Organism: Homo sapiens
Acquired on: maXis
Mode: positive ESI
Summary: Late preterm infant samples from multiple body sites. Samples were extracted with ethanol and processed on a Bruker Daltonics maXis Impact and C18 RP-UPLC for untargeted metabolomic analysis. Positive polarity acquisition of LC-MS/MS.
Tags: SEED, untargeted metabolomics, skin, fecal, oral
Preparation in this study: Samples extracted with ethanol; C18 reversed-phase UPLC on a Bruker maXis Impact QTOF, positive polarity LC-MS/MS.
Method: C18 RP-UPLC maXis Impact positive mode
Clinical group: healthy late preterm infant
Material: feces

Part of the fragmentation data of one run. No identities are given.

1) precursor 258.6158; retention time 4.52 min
77.0436; 3% / 95.0540; 4% / 105.0389; 100% / 106.0423; 10% / 160.9991; 14% / 163.0835; 34% / 164.0859; 4% / 179.0106; 24% / 191.0686; 3% / 193.0263; 3% / 197.0219; 42% / 198.0255; 4% / 209.0805; 3% / 211.0377; 4% / 215.0335; 65% / 216.0367; 7% / 229.0491; 4% / 233.0456; 4%

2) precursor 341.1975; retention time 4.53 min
95.0888; 6% / 105.0385; 100% / 106.0424; 6% / 109.1062; 10% / 119.0919; 6% / 131.0077; 9% / 149.0184; 17% / 149.1026; 6% / 150.9931; 9% / 163.0836; 79% / 169.0035; 7% / 197.0231; 9% / 209.0366; 10% / 212.9942; 8% / 215.0322; 14% / 229.0854; 8% / 253.0253; 16% / 287.1328; 7%

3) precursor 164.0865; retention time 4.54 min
77.0430; 21% / 95.0538; 30% / 105.0400; 100% / 106.0430; 8%

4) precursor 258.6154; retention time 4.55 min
77.0430; 4% / 95.0535; 5% / 105.0387; 100% / 106.0419; 10% / 115.0120; 2% / 160.9989; 11% / 163.0831; 33% / 164.0867; 5% / 179.0100; 26% / 193.0264; 4% / 197.0212; 46% / 198.0234; 4% / 209.0786; 3% / 211.0379; 4% / 215.0329; 70% / 216.0360; 5% / 229.0491; 3% / 233.0437; 4%

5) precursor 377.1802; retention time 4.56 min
105.0386; 35% / 106.0421; 3% / 160.9986; 6% / 163.0835; 5% / 179.0101; 15% / 191.0673; 7% / 197.0215; 23% / 209.0791; 10% / 215.0331; 41% / 216.0359; 2% / 249.1103; 2% / 258.1140; 100% / 259.1167; 6% / 267.1252; 2% / 295.0984; 17% / 296.1022; 3% / 313.1099; 27% / 314.1140; 4%

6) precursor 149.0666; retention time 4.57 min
77.0427; 19% / 95.0530; 27% / 96.0580; 4% / 105.0392; 100% / 106.0418; 8% / 149.0663; 15%

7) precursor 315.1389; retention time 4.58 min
85.0320; 4% / 105.0383; 40% / 106.0406; 3% / 149.0666; 100% / 150.0698; 9% / 209.0699; 26% / 210.0731; 3% / 227.1281; 2%

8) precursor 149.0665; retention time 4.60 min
77.0425; 29% / 95.0531; 36% / 96.0559; 3% / 105.0397; 100% / 105.0755; 3% / 106.0406; 6% / 149.0671; 14%

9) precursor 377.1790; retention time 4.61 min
105.0386; 22% / 145.0769; 7% / 160.9981; 9% / 179.0096; 20% / 191.0682; 9% / 197.0214; 38% / 197.0921; 23% / 206.0977; 11% / 209.0775; 12% / 215.0327; 64% / 216.0352; 5% / 255.0671; 5% / 258.1135; 100% / 259.1159; 5% / 277.0875; 10% / 295.0992; 45% / 296.1017; 7% / 313.1098; 25%

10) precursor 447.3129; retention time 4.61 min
105.0381; 4% / 123.0853; 5% / 125.1019; 6% / 151.0790; 3% / 153.0964; 3% / 163.0828; 15% / 171.1093; 5% / 189.1193; 7% / 215.0322; 4% / 227.1386; 15% / 228.1438; 4% / 239.1385; 3% / 243.1339; 4% / 245.1500; 5% / 335.1988; 4% / 413.2379; 5% / 445.2753; 3% / 447.3135; 100%

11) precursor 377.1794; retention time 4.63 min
105.0386; 27% / 145.0767; 11% / 160.9983; 9% / 179.0099; 23% / 191.0680; 10% / 197.0212; 44% / 197.0927; 20% / 206.0982; 13% / 209.0780; 13% / 215.0327; 69% / 216.0359; 5% / 233.0446; 5% / 258.1135; 100% / 259.1153; 5% / 277.0876; 10% / 295.0987; 53% / 296.1014; 7% / 313.1099; 31%

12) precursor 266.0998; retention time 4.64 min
105.0390; 41% / 106.0439; 7% / 130.9855; 8% / 132.9820; 8% / 148.9956; 9% / 150.9906; 100% / 151.9938; 6% / 163.0833; 6% / 164.9743; 6% / 169.0026; 45% / 170.0037; 9% / 187.0151; 9% / 191.0233; 14% / 194.9842; 6% / 209.0350; 31% / 212.9953; 39% / 231.0068; 10% / 253.0276; 37%

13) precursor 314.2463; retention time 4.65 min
83.0893; 3% / 85.0324; 100% / 86.0366; 5% / 93.0751; 3% / 95.0894; 2% / 97.0687; 3% / 105.0383; 32% / 135.1224; 8% / 144.1084; 16% / 145.1115; 2% / 147.1245; 2% / 149.0660; 75% / 150.0688; 6% / 153.1332; 3% / 255.1704; 11% / 256.1743; 2% / 314.2463; 24%

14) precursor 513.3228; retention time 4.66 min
85.0328; 7% / 105.0389; 8% / 133.1086; 7% / 144.1085; 10% / 163.0821; 13% / 261.1212; 21% / 269.1192; 9% / 275.1321; 6% / 275.1750; 8% / 277.2257; 8% / 287.1288; 10% / 333.2221; 8% / 351.1985; 17% / 369.2104; 45% / 370.2107; 8% / 387.2226; 100% / 388.2249; 19% / 513.3210; 38%

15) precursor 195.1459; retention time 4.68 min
67.0573; 22% / 79.0585; 61% / 81.0739; 100% / 91.0583; 84% / 93.0743; 44% / 95.0518; 19% / 95.0885; 33% / 97.0692; 12% / 105.0491; 35% / 105.0747; 45% / 107.0538; 17% / 107.0892; 30% / 115.0575; 11% / 117.0745; 12% / 131.0909; 28% / 133.1068; 21% / 135.0500; 25% / 135.1219; 17%

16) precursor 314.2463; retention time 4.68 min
81.0745; 11% / 85.0326; 55% / 91.0589; 7% / 93.0751; 9% / 95.0893; 9% / 105.0378; 37% / 105.0742; 8% / 107.0898; 9% / 109.1058; 13% / 119.0897; 8% / 121.1058; 8% / 133.1064; 12% / 135.1215; 10% / 147.1222; 12% / 149.0660; 100% / 149.1392; 8% / 150.0697; 8% / 314.2468; 15%

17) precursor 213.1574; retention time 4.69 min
67.0583; 8% / 77.0422; 13% / 79.0583; 25% / 81.0739; 30% / 91.0583; 18% / 93.0741; 20% / 95.0529; 19% / 95.0894; 16% / 105.0379; 100% / 105.0732; 7% / 106.0420; 11% / 107.0906; 12% / 117.0761; 4% / 131.0916; 8% / 133.1068; 7% / 149.0660; 51% / 150.0711; 10% / 159.1227; 5%

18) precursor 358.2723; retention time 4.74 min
81.0735; 51% / 85.0329; 14% / 95.0887; 89% / 96.0927; 9% / 105.0374; 69% / 133.1032; 7% / 137.1370; 93% / 138.1411; 8% / 144.1080; 24% / 145.0541; 7% / 147.1241; 7% / 155.1490; 62% / 163.0817; 78% / 235.1006; 8% / 245.0798; 7% / 247.0962; 9% / 299.1973; 8% / 358.2726; 100%

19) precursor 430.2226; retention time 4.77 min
89.0645; 3% / 105.0375; 19% / 113.0634; 5% / 115.0444; 5% / 117.0737; 3% / 125.1027; 3% / 131.0912; 3% / 133.1051; 4% / 147.1236; 3% / 149.0652; 100% / 150.0684; 9% / 157.1062; 4% / 159.0717; 6% / 175.1178; 15% / 193.0910; 6% / 235.1412; 30% / 247.1246; 6% / 427.2793; 7%

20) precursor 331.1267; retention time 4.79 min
79.0587; 2% / 81.0724; 4% / 95.0882; 7% / 97.0695; 6% / 105.0372; 35% / 109.1047; 3% / 121.1059; 3% / 123.0848; 8% / 125.1014; 3% / 133.1060; 3% / 135.0851; 2% / 141.0955; 4% / 149.0652; 100% / 149.0999; 2% / 150.0682; 10% / 163.0401; 2% / 215.0303; 5% / 331.1273; 50%

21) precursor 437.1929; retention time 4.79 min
117.0749; 2% / 125.1004; 5% / 133.1053; 6% / 175.1177; 18% / 189.1179; 4% / 227.1358; 4% / 228.1396; 5% / 235.1413; 32% / 236.1446; 5% / 245.1478; 4% / 246.1513; 3% / 317.1479; 10% / 377.1694; 22% / 378.1721; 5% / 435.1783; 100% / 435.2511; 9% / 435.2877; 10% / 437.1909; 12%

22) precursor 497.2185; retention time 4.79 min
117.0750; 5% / 175.1172; 6% / 235.1427; 2% / 259.1034; 100% / 260.1060; 15% / 261.1190; 84% / 262.1227; 9% / 317.1486; 5% / 377.1707; 10% / 378.1748; 2% / 437.1929; 14% / 438.1982; 4% / 497.2176; 16%

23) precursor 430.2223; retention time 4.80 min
83.0881; 8% / 97.1050; 29% / 105.0376; 6% / 107.0894; 12% / 125.1003; 73% / 133.1058; 6% / 135.0847; 6% / 149.0650; 23% / 153.0970; 12% / 171.1072; 37% / 175.1184; 14% / 189.1187; 58% / 227.1358; 96% / 235.1412; 27% / 245.1476; 100% / 246.1500; 8% / 397.2357; 13% / 415.2469; 11%

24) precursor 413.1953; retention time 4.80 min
81.0730; 9% / 83.0883; 16% / 97.1046; 44% / 105.0381; 9% / 107.0891; 23% / 125.1004; 100% / 126.1041; 9% / 133.1058; 8% / 135.0853; 9% / 143.1120; 9% / 149.0651; 31% / 153.0965; 8% / 171.1077; 27% / 175.1194; 11% / 189.1193; 43% / 227.1366; 31% / 397.2366; 8% / 411.2438; 6%

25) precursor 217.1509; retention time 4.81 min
67.0577; 8% / 79.0579; 43% / 81.0731; 24% / 83.0521; 7% / 83.0889; 53% / 91.0573; 17% / 93.0737; 20% / 95.0536; 7% / 97.1047; 100% / 98.1065; 7% / 101.0991; 13% / 105.0383; 8% / 105.0732; 7% / 107.0890; 56% / 125.1002; 86% / 135.0846; 23% / 153.0966; 9% / 215.0304; 9%

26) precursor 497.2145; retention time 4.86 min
131.0890; 4% / 133.1054; 5% / 147.1210; 3% / 173.1024; 3% / 175.1169; 10% / 235.1387; 11% / 257.1201; 4% / 259.1037; 11% / 261.1181; 100% / 262.1215; 12% / 317.1443; 9% / 377.1690; 20% / 378.1780; 3% / 437.1921; 23% / 438.1952; 6% / 464.3006; 4% / 495.3371; 3% / 497.2169; 31%

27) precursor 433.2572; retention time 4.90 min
83.0901; 6% / 97.1052; 18% / 107.0889; 9% / 125.0998; 56% / 126.1043; 4% / 135.0856; 7% / 143.1101; 5% / 153.0950; 6% / 171.1064; 29% / 189.1175; 42% / 204.0499; 5% / 227.1353; 100% / 228.1377; 15% / 245.1458; 53% / 246.1506; 8% / 397.2346; 9% / 415.2440; 18% / 431.2511; 5%

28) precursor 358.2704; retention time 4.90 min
81.0731; 19% / 85.0325; 26% / 95.0879; 21% / 105.0368; 61% / 109.0683; 17% / 119.0893; 14% / 133.1056; 15% / 137.1366; 23% / 144.1044; 19% / 153.0975; 15% / 161.1380; 23% / 163.0802; 100% / 179.1472; 11% / 197.1594; 47% / 215.0262; 11% / 299.1944; 13% / 303.1998; 11% / 358.2703; 55%

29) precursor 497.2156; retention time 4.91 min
133.1067; 4% / 157.1069; 3% / 175.1172; 11% / 193.1278; 4% / 215.0331; 3% / 235.1413; 13% / 257.1292; 3% / 259.1021; 6% / 260.1046; 3% / 261.1181; 100% / 262.1219; 11% / 317.1429; 6% / 377.1681; 23% / 378.1691; 6% / 437.1898; 25% / 438.1946; 6% / 495.2656; 4% / 497.2149; 31%

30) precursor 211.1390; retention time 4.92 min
77.0419; 8% / 83.0536; 3% / 91.0592; 2% / 93.0731; 2% / 95.0524; 11% / 95.0888; 2% / 105.0369; 100% / 105.0721; 4% / 106.0417; 7% / 149.0638; 34% / 150.0654; 4%

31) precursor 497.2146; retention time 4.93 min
105.0724; 5% / 131.0892; 4% / 133.1046; 8% / 157.1061; 5% / 175.1164; 11% / 235.1397; 9% / 236.1402; 4% / 257.1248; 5% / 259.1059; 6% / 261.1177; 100% / 262.1200; 11% / 317.1438; 12% / 377.1686; 22% / 378.1716; 7% / 437.1898; 37% / 438.1936; 6% / 495.3024; 6% / 497.2156; 40%

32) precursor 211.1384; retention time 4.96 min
77.0415; 5% / 91.0568; 4% / 95.0518; 12% / 105.0368; 100% / 106.0403; 4% / 149.0635; 56% / 149.1004; 2% / 150.0679; 2%

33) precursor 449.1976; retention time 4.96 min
104.0543; 15% / 124.0899; 47% / 125.0995; 16% / 133.0691; 43% / 134.0639; 38% / 149.0992; 16% / 150.0600; 25% / 186.0395; 16% / 189.1178; 15% / 204.0499; 100% / 216.1446; 33% / 218.1595; 25% / 225.1215; 22% / 227.1343; 15% / 278.1461; 72% / 307.1590; 16% / 447.2489; 43% / 449.1974; 96%

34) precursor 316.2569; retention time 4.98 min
85.0312; 100% / 86.0346; 5% / 105.0364; 9% / 144.1057; 13% / 149.0635; 21% / 150.0672; 2% / 155.1472; 7% / 257.1814; 11% / 316.2570; 24%

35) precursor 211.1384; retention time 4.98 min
77.0407; 7% / 79.0563; 6% / 81.0349; 4% / 81.0734; 6% / 83.0526; 11% / 91.0560; 5% / 93.0726; 5% / 95.0517; 14% / 95.0874; 4% / 105.0368; 100% / 105.0738; 8% / 106.0395; 7% / 117.0728; 3% / 119.0872; 3% / 129.0722; 3% / 131.0882; 4% / 149.0633; 51% / 150.0684; 6%

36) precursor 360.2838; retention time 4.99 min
85.0312; 100% / 95.0898; 7% / 105.0369; 59% / 121.1048; 8% / 133.1058; 10% / 135.0837; 8% / 144.1061; 15% / 145.0535; 12% / 145.1065; 10% / 147.1265; 6% / 149.0619; 8% / 151.1171; 6% / 163.0794; 54% / 179.0802; 7% / 197.0179; 6% / 215.0271; 6% / 283.1953; 7% / 360.2859; 47%

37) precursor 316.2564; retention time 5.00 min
85.0309; 100% / 86.0358; 4% / 95.0883; 5% / 105.0364; 31% / 106.0408; 2% / 144.1058; 13% / 149.0636; 77% / 150.0671; 10% / 155.1472; 6% / 257.1813; 8% / 316.2567; 24%

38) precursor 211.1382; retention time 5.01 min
77.0410; 8% / 79.0571; 6% / 81.0715; 4% / 91.0575; 6% / 93.0735; 2% / 95.0518; 12% / 95.0876; 3% / 96.0559; 3% / 105.0370; 100% / 105.0732; 5% / 106.0404; 6% / 123.0470; 2% / 142.0811; 2% / 149.0636; 52% / 150.0671; 4% / 193.1273; 2%

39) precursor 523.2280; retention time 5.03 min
117.0719; 18% / 131.0879; 5% / 143.0882; 10% / 159.0850; 4% / 159.1200; 9% / 201.1337; 17% / 202.1369; 4% / 223.1147; 6% / 283.1366; 11% / 343.1605; 16% / 403.1819; 26% / 404.1890; 8% / 463.2050; 75% / 464.2095; 21% / 520.3105; 6% / 520.3425; 5% / 521.3573; 26% / 523.2275; 100%

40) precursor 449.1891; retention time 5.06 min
97.1038; 2% / 121.1050; 2% / 125.0995; 3% / 139.1151; 4% / 171.1043; 2% / 185.1251; 1% / 189.1173; 4% / 203.1344; 2% / 227.1344; 4% / 233.0820; 3% / 241.1477; 3% / 245.1428; 4% / 259.1586; 3% / 333.1021; 27% / 334.1049; 6% / 447.2428; 3% / 447.2797; 4% / 449.1890; 100%

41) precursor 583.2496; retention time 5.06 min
143.0886; 22% / 183.1224; 5% / 201.1325; 32% / 202.1353; 5% / 223.1130; 5% / 261.1547; 4% / 283.1382; 10% / 343.1600; 11% / 355.2715; 4% / 403.1824; 28% / 404.1846; 4% / 463.2051; 49% / 464.2083; 12% / 523.2267; 71% / 524.2298; 18% / 580.3660; 4% / 581.3764; 6% / 583.2503; 100%

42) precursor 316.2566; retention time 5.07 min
85.0306; 10% / 105.0361; 46% / 149.0630; 100% / 150.0665; 12% / 163.0793; 4% / 197.1192; 3% / 316.2576; 3%

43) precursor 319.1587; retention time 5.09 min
79.0568; 3% / 85.0324; 5% / 86.0355; 3% / 95.0534; 3% / 105.0353; 7% / 106.0401; 4% / 121.1064; 3% / 129.0737; 4% / 135.0846; 3% / 145.1041; 3% / 149.0643; 7% / 150.0670; 8% / 151.0697; 4% / 197.1183; 21% / 215.0277; 7% / 274.2235; 5% / 317.1713; 3% / 319.1592; 100%

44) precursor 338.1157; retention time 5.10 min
81.0732; 12% / 85.0304; 100% / 95.0882; 13% / 105.0370; 10% / 105.0738; 9% / 107.0878; 10% / 119.0891; 8% / 133.1037; 8% / 137.1006; 8% / 144.1051; 23% / 145.1067; 7% / 149.0645; 8% / 161.1349; 6% / 181.0715; 9% / 197.0186; 8% / 215.0279; 14% / 336.2270; 6% / 338.1154; 16%

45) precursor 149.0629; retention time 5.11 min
77.0410; 19% / 95.0514; 36% / 96.0561; 3% / 105.0365; 100% / 106.0399; 11% / 149.0621; 16%

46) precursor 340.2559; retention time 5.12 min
81.0725; 14% / 85.0302; 54% / 95.0878; 11% / 105.0360; 100% / 106.0397; 11% / 107.0849; 10% / 109.1038; 10% / 119.0874; 12% / 121.0273; 9% / 135.1193; 11% / 137.0965; 9% / 149.0630; 50% / 161.1351; 10% / 163.0798; 73% / 197.0180; 8% / 215.0236; 14% / 338.1175; 10% / 340.2584; 18%

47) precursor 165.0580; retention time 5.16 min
77.0414; 31% / 78.0442; 7% / 84.9615; 9% / 95.0511; 32% / 105.0375; 95% / 106.0390; 14% / 111.0464; 6% / 121.0314; 100% / 122.0341; 10% / 145.0206; 5% / 163.0336; 7% / 165.0611; 10%

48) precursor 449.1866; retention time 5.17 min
105.0359; 13% / 125.0994; 4% / 149.0267; 17% / 149.0628; 41% / 150.0656; 4% / 212.2062; 6% / 215.0273; 3% / 227.1304; 6% / 229.0733; 33% / 247.0924; 3% / 261.1146; 5% / 261.1516; 6% / 327.1489; 12% / 328.1505; 6% / 447.1711; 4% / 447.2438; 9% / 447.2799; 15% / 449.1859; 100%

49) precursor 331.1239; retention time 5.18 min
85.0310; 6% / 95.0533; 3% / 105.0359; 29% / 106.0393; 3% / 107.0877; 2% / 113.0600; 2% / 121.0302; 42% / 122.0335; 2% / 149.0626; 100% / 150.0668; 10% / 165.0576; 35% / 166.0627; 3% / 197.0150; 2%

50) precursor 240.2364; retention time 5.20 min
79.0556; 2% / 95.0519; 5% / 105.0358; 100% / 106.0368; 7% / 163.0784; 23% / 240.2357; 19%

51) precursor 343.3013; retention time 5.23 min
85.1040; 2% / 95.0879; 4% / 105.0357; 40% / 106.0367; 3% / 109.1028; 5% / 139.0779; 3% / 145.1050; 2% / 149.0619; 7% / 150.0652; 3% / 163.0787; 36% / 164.0819; 3% / 183.1781; 7% / 205.1259; 2% / 209.0623; 5% / 215.0263; 5% / 240.2357; 100% / 241.2393; 23%

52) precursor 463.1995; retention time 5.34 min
95.0861; 1% / 105.0359; 1% / 123.0820; 1% / 145.1029; 1% / 147.1176; 1% / 149.0614; 1% / 233.0809; 3% / 261.1128; 1% / 271.1198; 1% / 347.1153; 18% / 348.1171; 3% / 349.1295; 1% / 460.2673; 1% / 461.1925; 1% / 461.2222; 1% / 461.2598; 2% / 461.2909; 3% / 463.2005; 100%

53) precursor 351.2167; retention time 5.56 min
93.0706; 10% / 95.0863; 9% / 105.0348; 9% / 107.0884; 13% / 109.0642; 6% / 119.0875; 6% / 121.1010; 7% / 149.0614; 15% / 157.0879; 6% / 161.1322; 6% / 163.0746; 10% / 173.1337; 7% / 245.0645; 7% / 291.1917; 16% / 292.1992; 7% / 349.1972; 8% / 349.2330; 10% / 351.2132; 100%

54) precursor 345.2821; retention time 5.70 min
85.0287; 100% / 86.0314; 4% / 95.0847; 3% / 105.0330; 16% / 133.0280; 3% / 144.1017; 15% / 149.0599; 4% / 163.0756; 9% / 164.0789; 2% / 183.1737; 7% / 285.2056; 14% / 286.2082; 3% / 345.2818; 12%

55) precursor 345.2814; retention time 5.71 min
85.0286; 100% / 86.0322; 6% / 95.0847; 2% / 105.0332; 18% / 133.0288; 2% / 144.1009; 11% / 149.0580; 2% / 163.0748; 14% / 165.1283; 3% / 183.1741; 7% / 229.1440; 2% / 285.2058; 13% / 286.2104; 2% / 345.2794; 7%

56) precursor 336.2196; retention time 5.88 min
105.0332; 89% / 107.0863; 45% / 119.0837; 34% / 145.1048; 28% / 149.0573; 52% / 178.9997; 48% / 179.1010; 38% / 197.0099; 35% / 215.0223; 76% / 216.0255; 35% / 247.0828; 36% / 259.0836; 30% / 259.1672; 43% / 267.0511; 54% / 276.2287; 29% / 294.2429; 63% / 295.2455; 29% / 336.2209; 100%

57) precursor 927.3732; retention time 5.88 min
305.1876; 2% / 306.1897; 1% / 365.2079; 4% / 366.2108; 2% / 425.2260; 3% / 426.2311; 1% / 485.2489; 1% / 613.2841; 2% / 627.2740; 1% / 687.2961; 2% / 747.3181; 3% / 748.3123; 1% / 807.3337; 7% / 808.3365; 3% / 867.3550; 23% / 868.3596; 10% / 869.3625; 3% / 927.3748; 100%

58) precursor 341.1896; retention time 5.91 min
81.0692; 4% / 95.0501; 5% / 105.0322; 95% / 105.0691; 4% / 109.1006; 7% / 111.0437; 4% / 119.0837; 4% / 121.1002; 6% / 125.0955; 4% / 149.0573; 7% / 151.1102; 7% / 163.0735; 100% / 164.0786; 5% / 247.0835; 4% / 269.1344; 5% / 285.1312; 9% / 341.1895; 59%

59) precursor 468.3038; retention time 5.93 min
86.0964; 5% / 104.1058; 20% / 124.9979; 7% / 163.0748; 2% / 184.0714; 100% / 185.0752; 7% / 258.1084; 3% / 261.1071; 2% / 285.2409; 6% / 450.2903; 3% / 468.3047; 14%

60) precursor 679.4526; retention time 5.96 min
211.0941; 2% / 227.1233; 2% / 335.2169; 7% / 336.2164; 2% / 337.1008; 29% / 338.1024; 8% / 363.1172; 2% / 365.1327; 62% / 365.1908; 8% / 365.2224; 8% / 366.1385; 11% / 366.2308; 2% / 367.2043; 15% / 368.2078; 2% / 677.3011; 2% / 677.3693; 2% / 677.4362; 5% / 679.4531; 100%
